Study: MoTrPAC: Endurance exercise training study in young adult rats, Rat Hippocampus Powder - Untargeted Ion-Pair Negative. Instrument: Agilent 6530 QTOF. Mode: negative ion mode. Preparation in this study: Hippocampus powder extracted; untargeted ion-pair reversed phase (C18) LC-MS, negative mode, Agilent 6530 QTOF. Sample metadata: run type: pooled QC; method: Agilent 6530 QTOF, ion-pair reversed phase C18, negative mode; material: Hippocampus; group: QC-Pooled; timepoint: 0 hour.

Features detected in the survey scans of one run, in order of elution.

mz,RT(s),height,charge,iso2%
596.954,55,9.5e2,-,-
610.903,55,8.8e2,-,-
680.960,56,1.3e3,-,-
574.959,56,9.0e2,-,-
482.981,56,8.8e2,-,-
1037.931,59,2.4e3,-,-
766.989,60,2.4e3,-,-
754.928,61,1.8e3,-,-
656.949,61,1.6e3,-,-
855.954,62,3.8e3,-,-
968.912,62,3.7e3,-,-
830.026,62,3.3e3,-,-
1120.944,62,2.9e3,-,-
993.032,62,2.7e3,-,-
852.911,62,1.4e3,-,-
937.960,63,4.1e3,-,-
1134.920,63,4.0e3,1,-
592.958,63,3.7e3,-,-
1052.913,63,3.5e3,1,67
934.920,63,2.5e3,-,-
970.909,63,2.5e3,-,-
1193.911,63,1.9e3,-,-
690.941,64,3.1e3,-,-
1150.898,64,2.7e3,-,-
1195.917,66,3.7e3,2,-
940.848,66,3.4e3,-,-
1148.913,66,3.4e3,-,-
299.016,66,3.4e3,-,-
1065.428,66,3.4e3,1,-
496.977,66,3.3e3,-,-
983.917,66,3.0e3,-,-
1040.081,66,1.9e3,-,-
1023.917,67,4.0e3,-,-
928.871,67,3.9e3,-,-
1188.988,67,3.8e3,-,-
1131.950,67,3.7e3,-,-
1115.414,67,3.4e3,1,-
1179.948,67,3.4e3,-,-
1097.936,67,3.4e3,2,-
1122.404,67,3.2e3,-,-
